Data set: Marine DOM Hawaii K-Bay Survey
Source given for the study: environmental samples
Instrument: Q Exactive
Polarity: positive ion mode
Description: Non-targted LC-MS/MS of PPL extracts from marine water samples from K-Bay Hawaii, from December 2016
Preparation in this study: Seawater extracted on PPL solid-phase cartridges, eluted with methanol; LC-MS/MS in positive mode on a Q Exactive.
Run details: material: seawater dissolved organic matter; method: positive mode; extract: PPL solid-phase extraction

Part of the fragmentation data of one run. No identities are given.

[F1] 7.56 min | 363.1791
90.9768	17
107.0857	17
145.1011	18
149.0231	22
157.1013	14
217.1223	14
299.1659	26
301.1795	20
317.1743	16
327.1594	19
329.1753	18
345.1691	28
347.1854	18
363.1781	100

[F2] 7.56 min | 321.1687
105.0701	10
119.0854	14
121.1012	13
133.1008	13
159.1169	11
215.1430	10
229.1587	10
257.1529	13
275.1641	16
285.1484	11
303.1581	24
304.1596	10
305.1744	12
321.1675	100

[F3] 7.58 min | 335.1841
95.0857	20
105.0699	18
107.0855	18
119.0855	19
175.1116	16
215.1431	15
257.1538	21
271.1689	24
289.1791	19
299.1646	19
317.1739	33
318.1756	16
319.1531	18
335.1834	100

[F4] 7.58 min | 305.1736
81.0701	7
107.0856	8
145.1013	7
159.1171	7
201.1273	8
229.1227	6
241.1585	7
245.1536	10
259.1688	9
269.1536	7
287.1271	8
287.1636	17
288.1664	7
305.1724	100

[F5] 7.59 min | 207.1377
84.9598	100
102.9702	20
120.9808	7
125.9862	19
143.9968	39
149.0597	5
162.0075	4
165.1135	3
207.1387	2

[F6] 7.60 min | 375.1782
81.0701	6
107.0856	11
119.0853	10
133.1011	6
171.1163	10
209.1327	6
297.1482	6
311.1632	10
329.1743	7
335.1821	6
339.1594	6
357.1681	12
357.2062	12
375.1781	100

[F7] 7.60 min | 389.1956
81.0702	14
95.0491	7
95.0857	6
105.0703	7
107.0853	7
133.1010	6
147.0805	6
159.1171	13
172.1338	6
325.1803	11
327.1945	6
349.1637	7
371.1848	15
389.1941	100

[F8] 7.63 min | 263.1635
107.0854	16
119.0856	16
133.1010	14
145.1013	11
147.0805	17
157.1012	11
159.1166	12
189.0907	11
203.1424	22
207.1015	11
217.1588	13
218.1553	13
245.1543	33
263.1637	100

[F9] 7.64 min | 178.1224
91.0543	16
92.0576	1
105.0699	1
107.0856	2
119.0492	50
119.0857	2
120.0525	5
133.1013	4
161.0963	3
178.1227	100

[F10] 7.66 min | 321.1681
95.0856	16
119.0856	21
121.1009	17
131.0854	16
147.1167	17
159.1167	18
171.1169	19
215.1432	18
257.1527	25
261.1483	17
275.1637	18
287.1632	20
303.1575	26
321.1676	100

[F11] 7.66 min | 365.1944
95.0857	26
145.1013	25
257.1543	27
259.1693	24
277.1806	25
301.1804	23
303.1595	34
331.1548	36
331.1924	32
343.1137	28
347.1875	34
349.1650	32
349.2035	26
365.1949	100

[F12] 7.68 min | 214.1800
81.0701	46
91.0542	11
95.0857	21
97.0647	9
105.0699	21
107.0857	9
119.0856	20
121.1010	10
123.1167	14
147.1168	27
165.1270	13
182.1543	24
197.1538	17
214.1802	100

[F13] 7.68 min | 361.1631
107.0854	16
119.0853	9
121.1011	17
145.1013	22
157.1010	10
173.0963	10
183.1172	9
299.1652	9
315.1577	9
327.1592	18
343.1534	15
343.1908	16
345.1696	23
361.1617	100

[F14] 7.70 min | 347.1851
107.0855	17
119.0855	13
121.0646	8
145.1013	15
157.1010	8
159.1161	12
161.1324	7
171.1167	7
228.1958	8
283.1681	20
301.1782	12
329.1743	30
331.1548	13
347.1826	100

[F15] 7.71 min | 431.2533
83.0492	11
100.1121	100
101.1153	7
204.1020	40
205.1051	5
286.1431	26
287.1464	6
431.2480	4

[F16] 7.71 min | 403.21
81.0702	57
107.0854	62
109.1016	47
121.1011	100
123.0805	57
145.1009	52
161.0961	48
171.1166	59
187.1114	59
197.0956	48
357.1703	48
359.1828	47
367.1905	63
386.2013	49

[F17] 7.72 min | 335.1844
81.0701	16
107.0857	22
109.0650	18
123.0805	16
157.1013	19
159.1167	21
173.1325	20
271.1693	19
299.1641	19
299.2006	16
317.1736	24
317.2123	17
319.1542	16
335.1835	100

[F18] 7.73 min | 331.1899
81.0703	9
93.0700	9
95.0858	10
109.0650	9
109.1014	10
119.0859	15
133.1015	9
145.1013	9
173.1326	10
183.1173	10
253.1210	9
285.1842	10
313.1779	32
331.1891	100

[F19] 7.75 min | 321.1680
93.0699	14
105.0699	13
119.0856	14
121.1013	17
133.1012	18
145.1014	15
173.1323	17
215.1438	15
257.1542	19
275.1637	16
285.1481	12
303.1583	26
303.1948	15
321.1677	100

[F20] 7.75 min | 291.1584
81.0701	34
95.0856	10
105.0697	18
107.0855	25
109.0649	20
119.0856	17
171.1164	18
185.1322	10
231.1379	11
245.1533	23
273.1472	10
273.1848	10
274.1495	17
291.1571	100

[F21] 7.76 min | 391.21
109.0646	3
119.0858	2
149.0234	100
150.0268	9
167.0336	10
329.1741	3
373.2020	3
375.1807	3
391.2130	21

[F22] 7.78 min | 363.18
90.9767	18
107.0856	26
133.1011	19
145.1015	20
149.0235	28
158.9643	20
299.1643	32
301.1788	21
317.1753	22
327.1569	18
329.1739	26
345.1687	31
347.1868	22
363.1776	100

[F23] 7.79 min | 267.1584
90.9769	24
93.0701	22
95.0856	32
97.0649	25
119.0857	21
121.1010	24
149.0966	21
207.1377	60
210.9247	25
217.1229	22
222.1857	20
235.1328	58
249.1484	37
267.1579	100

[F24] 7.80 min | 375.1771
105.0703	6
107.0858	8
135.0806	8
157.1017	6
163.1127	6
311.1642	6
313.1788	7
335.1838	6
339.1589	6
339.1945	10
357.1702	12
357.2073	15
359.1864	6
375.1777	100

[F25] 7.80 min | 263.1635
93.0701	22
107.0857	30
109.0648	12
119.0860	24
133.1015	11
161.0963	23
162.0916	22
203.1065	25
203.1436	21
219.1743	47
245.1174	21
245.1541	69
246.1574	23
263.1629	100

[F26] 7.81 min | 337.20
81.0700	22
95.0856	23
99.0441	28
121.1014	20
133.1012	20
151.0756	20
151.1116	20
153.0909	33
175.1116	22
235.1328	56
275.1641	24
303.1578	31
321.1693	48
337.1995	100

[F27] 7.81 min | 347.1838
81.0701	7
107.0857	12
109.0649	7
119.0856	11
159.1170	7
171.1169	14
283.1687	17
285.1508	8
301.1797	16
311.1641	7
329.1746	29
330.1748	10
331.1546	15
347.1837	100

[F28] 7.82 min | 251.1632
107.0858	16
119.0855	14
121.1011	27
145.1013	29
147.1166	24
149.0962	15
173.1322	16
177.0913	27
187.1481	15
191.1068	40
191.1424	26
229.0743	29
233.1532	58
251.1631	100

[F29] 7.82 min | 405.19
81.0701	46
105.0700	53
107.0854	49
119.0855	57
149.0958	49
171.1168	46
227.1074	43
283.1660	45
341.2116	45
343.1899	57
369.2090	41
371.1846	100
387.1791	47
389.1962	43

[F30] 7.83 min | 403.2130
81.0702	11
93.0700	9
107.0856	10
119.0853	13
121.0645	9
133.1010	13
149.0958	9
171.1163	9
189.1276	20
299.1632	12
341.2112	8
385.1609	12
385.2043	17
403.2139	100

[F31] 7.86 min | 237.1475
95.0856	17
107.0854	29
109.0648	39
119.0860	27
121.1009	33
131.0855	17
133.1011	17
159.1169	32
173.1325	50
177.1282	26
191.1431	45
213.9226	27
219.1381	81
237.1473	100

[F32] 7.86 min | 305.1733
93.0699	21
107.0858	16
109.1011	17
133.1013	18
145.1012	18
157.1014	10
159.1168	17
171.1165	16
227.1435	9
245.1528	14
259.1694	18
265.1414	17
287.1631	42
305.1731	100

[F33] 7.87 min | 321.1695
93.0697	15
95.0856	19
109.1012	17
119.0857	16
145.1012	17
173.0963	15
259.1692	19
275.1638	15
285.1842	15
287.1635	21
303.1578	24
303.1935	15
304.1613	21
321.1677	100

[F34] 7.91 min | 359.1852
93.0699	6
95.0492	7
105.0699	7
121.1010	6
123.0802	6
143.0860	7
145.1015	5
159.1176	6
267.1743	6
319.1506	13
341.1740	5
342.1737	8
342.2100	6
359.1829	100

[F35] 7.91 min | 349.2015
121.1014	15
133.1014	16
143.0855	16
157.1015	17
159.1172	19
175.1116	15
257.1533	16
285.1857	15
287.1638	22
313.1789	21
315.1579	19
331.1907	32
333.1692	27
349.1995	100

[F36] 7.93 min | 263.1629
107.0856	10
157.1014	4
159.1169	4
171.1172	4
175.1117	4
189.0908	4
189.1276	4
203.1065	8
203.1431	4
219.1745	100
245.1169	9
245.1544	11
247.0861	4
263.1616	26

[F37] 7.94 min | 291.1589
95.0856	25
107.0856	21
109.0646	11
119.0855	22
145.1010	11
157.1017	23
171.1170	21
173.1328	12
185.1326	12
219.1749	50
229.1218	12
245.1529	11
273.1488	29
291.1570	100

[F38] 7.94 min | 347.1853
95.0858	11
107.0858	11
119.0860	13
121.0648	6
131.0855	12
145.1017	12
171.1165	7
226.1814	7
283.1682	12
284.2198	8
301.1795	17
311.1625	7
329.1751	22
347.1837	100

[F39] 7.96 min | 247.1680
95.0858	3
124.0870	100
125.0906	9
145.1011	3
148.0867	3
159.1174	2
229.0755	16
230.0793	3
247.1688	4

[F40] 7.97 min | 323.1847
87.0442	51
95.0855	32
105.0700	25
107.0856	31
109.0649	24
123.0806	26
133.1012	28
161.1328	27
185.1328	24
287.1630	21
289.1794	25
305.1744	34
307.1535	35
323.1834	100

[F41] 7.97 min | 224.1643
93.0699	15
107.0854	9
121.0652	7
121.1011	7
125.0710	7
155.9748	6
164.1068	19
165.0547	14
167.1070	5
178.1223	7
206.1540	68
207.1377	7
207.1570	12
224.1645	100

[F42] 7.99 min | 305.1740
81.0700	16
107.0854	15
119.0856	17
121.1012	19
133.1009	16
145.1010	17
159.1168	19
171.1168	21
185.1325	17
241.1583	17
259.1691	18
287.1650	35
289.1429	10
305.1729	100

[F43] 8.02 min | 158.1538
78.9974	2
90.9477	2
90.9767	3
97.0077	6
102.0914	39
103.0947	2
106.9920	7
125.0025	13
125.9612	2
128.9508	9
135.9455	5
146.9613	6
153.9559	3
158.1541	100

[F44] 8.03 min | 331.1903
93.0701	9
95.0492	9
95.0856	19
109.0652	8
133.1009	8
157.1018	14
161.0965	9
203.1069	16
271.1692	7
285.1851	16
291.1569	7
313.1429	9
313.1790	27
331.1891	100

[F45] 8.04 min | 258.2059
81.0701	83
83.0857	21
85.0650	69
95.0857	85
119.0856	21
121.1011	21
147.1167	67
165.1275	56
183.1376	47
200.1643	100
201.1483	38
201.1678	26
240.2686	68
241.2720	19

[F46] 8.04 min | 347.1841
105.0699	4
107.0853	9
121.1007	7
133.1009	5
157.1011	9
159.1167	4
226.1803	9
241.1576	4
283.1685	12
284.2205	5
291.1208	8
301.1787	10
329.1741	14
347.1833	100

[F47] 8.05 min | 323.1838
87.0442	84
95.0855	53
107.0855	51
109.1011	39
135.0804	26
159.1169	47
259.1685	53
271.1700	39
287.1647	60
289.1799	48
305.1752	82
307.1532	53
307.1903	53
323.1832	100

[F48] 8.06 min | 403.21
95.0858	8
105.0701	9
107.0856	10
109.0646	11
131.0851	8
147.1174	8
157.1017	8
159.1171	10
173.0960	8
341.1747	10
357.2083	9
359.1852	8
385.1989	16
403.2138	100

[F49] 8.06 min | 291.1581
105.0697	12
107.0856	24
121.1010	11
133.1007	11
157.1016	12
159.1171	13
187.1483	11
219.1745	41
231.1374	22
245.1527	20
255.1389	18
273.1488	34
273.1830	19
291.1575	100

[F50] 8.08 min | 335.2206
81.0701	23
95.0855	35
159.1170	28
171.1166	27
173.1327	44
205.1225	33
217.1228	35
219.1380	36
243.1377	43
299.2000	44
305.2104	64
317.2104	100
318.2138	35
335.2218	56

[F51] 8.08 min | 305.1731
95.0857	27
109.0648	12
119.0856	13
121.1011	11
133.1011	22
157.1009	13
161.0966	11
203.1079	18
241.1589	24
245.1536	25
259.1689	28
269.1529	12
287.1635	39
305.1729	100

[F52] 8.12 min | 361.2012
123.0804	10
133.1010	9
145.1011	9
157.1012	8
159.1167	10
161.0963	8
171.1173	10
187.1129	15
212.1645	19
297.1844	8
317.1745	9
343.1907	9
345.1708	8
361.1994	100

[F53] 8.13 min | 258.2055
81.0700	33
85.0650	26
95.0855	40
97.1013	26
121.1012	17
147.1167	36
165.1274	20
183.1382	18
194.1898	25
200.1642	47
201.1482	16
240.1957	100
240.2685	37
241.1996	24

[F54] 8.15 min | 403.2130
81.0699	2
119.0857	2
145.1007	2
147.1159	2
157.1013	2
159.1171	2
270.2424	100
271.2464	19
385.1992	4
387.1797	3
403.2149	23

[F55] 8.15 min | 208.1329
84.9598	100
102.9703	20
120.9809	7
125.9862	18
143.9968	37
149.0601	5
150.0661	5
162.0075	3
208.1332	55

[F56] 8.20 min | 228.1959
81.0701	50
83.0857	35
93.0699	18
95.0855	100
97.1012	28
105.0697	17
109.1013	75
119.0857	23
133.1013	33
163.9405	27
175.1483	65
181.9505	17
193.1593	26
212.0659	34

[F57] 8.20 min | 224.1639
93.0699	14
95.0857	7
107.0854	6
109.0645	5
110.0601	7
121.0648	8
125.0710	5
138.0911	17
164.1070	18
165.0546	14
180.1745	21
206.1540	62
207.1574	12
224.1645	100

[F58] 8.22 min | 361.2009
95.0860	8
105.0696	7
133.1011	17
145.1012	17
147.0804	8
157.1010	9
161.0961	7
171.1172	15
315.1582	8
315.1939	7
317.1743	7
343.1529	9
343.1916	9
361.1995	100

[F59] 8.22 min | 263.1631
119.0855	8
133.1010	9
147.0805	8
157.1016	14
161.0964	15
171.1170	15
185.1327	8
187.0755	9
189.0906	15
203.1431	8
217.1591	14
228.0480	13
245.1536	20
263.1635	100

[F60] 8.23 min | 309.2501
105.0698	1
107.0853	2
109.1009	1
119.0855	1
121.1014	2
133.1013	2
171.1168	1
231.1375	1
247.1688	1
275.1619	1
277.1430	2
286.9211	2
293.1728	2
309.2505	100

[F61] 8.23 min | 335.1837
95.0856	19
107.0857	22
109.0648	17
109.1012	18
119.0857	20
121.1013	27
145.1014	16
271.1692	11
299.1647	16
299.1979	15
317.1744	26
317.2088	13
319.1898	23
335.1834	100

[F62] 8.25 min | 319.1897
91.0542	19
95.0855	22
133.1012	19
145.1013	36
157.1010	23
163.1118	21
173.1326	19
255.1740	20
273.1841	21
283.1685	26
301.1795	65
302.1810	21
303.1581	21
319.1897	100

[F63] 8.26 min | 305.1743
81.0700	15
105.0699	13
107.0856	15
119.0855	13
121.0648	14
135.0806	7
159.1166	16
161.0962	7
171.1166	14
199.1487	7
227.1440	8
259.1691	14
287.1629	20
305.1727	100

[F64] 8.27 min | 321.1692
95.0857	13
107.0855	14
119.0854	18
133.1009	23
159.1166	19
171.1172	15
187.1119	58
257.1529	17
259.1687	18
287.1647	33
303.1583	18
303.1939	14
305.1745	19
321.1674	100

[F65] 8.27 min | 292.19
95.0856	11
107.0858	13
109.0648	5
119.0856	6
121.1008	8
123.0806	9
133.1014	6
145.1011	6
165.1151	22
229.1592	10
233.1167	9
247.1686	11
275.1636	16
292.1880	100

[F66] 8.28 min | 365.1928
93.0700	22
119.0859	45
121.1015	36
133.1017	37
157.1227	48
289.1454	37
313.1815	36
325.1412	21
331.1530	34
331.1915	44
347.1857	42
349.1655	31
349.2030	48
365.1941	100

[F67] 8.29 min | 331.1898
81.0701	8
107.0856	9
109.1015	7
119.0855	10
121.1015	8
145.1006	7
171.1168	9
183.1163	7
197.1327	11
285.1508	9
285.1845	19
313.1434	9
313.1787	30
331.1893	100

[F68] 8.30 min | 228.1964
81.0700	48
83.0857	35
95.0855	100
97.1012	32
109.1013	59
119.0857	20
133.1011	29
137.0960	14
163.9405	42
175.1479	64
181.9511	29
193.1584	30
212.0653	57
228.1958	12

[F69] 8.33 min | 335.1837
95.0855	20
119.0858	21
121.1014	22
161.0965	22
201.1278	34
255.1753	21
271.1688	20
289.1800	24
299.1643	23
301.1796	29
317.1743	32
317.2115	21
319.1903	41
335.1830	100

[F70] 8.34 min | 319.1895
91.0541	23
93.0699	20
95.0855	23
107.0855	11
119.0849	16
121.1010	20
145.1012	30
163.1118	26
227.1430	21
283.1687	22
301.1789	61
302.1815	20
303.1569	17
319.1895	100

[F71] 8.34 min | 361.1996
90.9765	8
107.0857	7
133.1012	9
145.1006	9
161.0958	8
173.0961	17
175.1118	7
299.1625	8
317.1744	17
321.1094	7
325.1791	9
343.1915	16
345.1701	10
361.1991	100

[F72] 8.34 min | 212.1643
81.0701	83
83.0857	34
88.0759	35
88.9527	58
93.0699	75
94.0650	36
95.0855	32
107.0855	39
145.0429	34
149.1324	100
159.1166	38
166.1590	48
195.1388	33
212.1642	63

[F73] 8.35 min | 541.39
87.0442	7
115.0755	20
117.0910	100
118.0939	5
135.0804	6
140.0684	6
175.1329	29
233.1761	6
256.1495	6
348.2884	6
447.3465	18
448.3474	8

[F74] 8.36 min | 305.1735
90.9767	9
145.1011	19
157.1014	10
159.1167	10
163.0754	8
171.1172	10
173.1331	10
199.1474	8
227.1424	11
245.1534	16
259.1693	27
287.1631	29
287.1967	13
305.1721	100

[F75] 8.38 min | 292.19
91.0542	8
95.0854	7
105.0698	5
107.0854	4
135.0804	6
150.0910	5
165.1151	13
173.1326	7
177.0912	4
187.1475	5
229.1587	6
247.1691	9
275.1628	9
292.1878	100

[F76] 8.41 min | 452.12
138.1277	100
139.1310	8
288.2317	7
289.2382	4
290.2471	21
291.2509	5
324.2097	4
416.1447	7
452.1213	90

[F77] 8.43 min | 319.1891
93.0701	17
95.0855	16
119.0856	18
121.1011	30
145.1015	32
157.1016	14
159.1174	16
163.1120	23
273.1830	16
283.1692	25
301.1789	60
302.1820	22
303.1577	20
319.1896	100

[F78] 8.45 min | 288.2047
90.9767	30
124.0868	3
166.0975	3
220.9347	9
247.1779	100
248.1813	23
265.1884	3
271.1684	2

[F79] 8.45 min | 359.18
81.0699	6
99.0808	7
131.0854	7
133.1015	6
145.1010	10
163.1121	5
171.1166	6
195.1165	6
233.1390	8
239.1437	6
313.1799	6
319.1526	6
341.2112	6
359.1833	100

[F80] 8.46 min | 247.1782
124.0869	100
125.0903	8
148.0862	4
165.1136	3
229.1222	3
247.1782	85

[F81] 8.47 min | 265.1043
83.0857	2
100.1121	18
143.1180	3
179.1430	2
225.1963	100
234.1487	6
265.1044	10

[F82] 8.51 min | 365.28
95.0854	2
126.0526	58
127.0556	3
240.2323	36
241.2355	7
262.2140	44
263.2176	9
307.2714	66
308.2745	16
331.1907	2
365.2775	100

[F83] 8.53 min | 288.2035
90.9767	10
220.9348	3
247.1780	100
248.1812	20
265.1885	2

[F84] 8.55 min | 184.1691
84.9599	25
86.0965	13
102.9703	5
114.9563	1
115.9640	1
116.9720	3
117.9798	4
120.9810	2
125.9864	1
132.9668	1
134.0124	1
143.9969	5
162.0075	6
184.1696	100

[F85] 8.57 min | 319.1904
80.9481	11
95.0855	22
109.1012	21
119.0854	12
121.1013	11
145.1012	22
157.1012	20
273.1853	20
283.1685	23
285.1491	11
301.1788	45
302.1815	22
303.1603	21
319.1889	100

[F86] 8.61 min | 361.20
90.9768	11
107.0853	13
119.0859	9
121.1014	11
133.1013	13
143.0864	10
145.1015	12
157.1013	10
158.1093	13
171.1173	10
175.1116	12
317.1733	12
343.1909	12
361.1996	100

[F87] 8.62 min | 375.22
107.0855	8
109.1009	6
113.0594	7
119.0854	7
121.1011	7
133.1013	8
149.0957	6
157.1011	9
159.1172	6
187.1111	6
357.1669	7
357.2058	13
358.2083	6
375.2152	100

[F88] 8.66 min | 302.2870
240.2320	15
241.2356	100
242.2385	12
302.2869	11

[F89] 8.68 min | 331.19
93.0698	9
95.0853	22
97.0648	8
107.0857	12
133.1011	8
147.0809	9
149.0956	8
215.1424	8
285.1837	24
291.1573	10
297.1502	8
313.1441	8
313.1793	32
331.1883	100

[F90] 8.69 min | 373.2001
90.9768	12
95.0856	11
109.0651	8
119.0862	7
121.1003	8
147.0808	6
165.0916	8
183.1184	8
220.9349	8
228.1511	10
245.1164	8
333.2038	11
355.1912	18
373.1992	100

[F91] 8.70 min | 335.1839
81.0700	23
95.0854	20
107.0858	13
109.1011	24
133.1015	11
171.1169	22
173.1320	12
175.1119	12
301.1783	11
317.1751	13
317.2101	21
318.1768	12
319.1909	12
335.1829	100
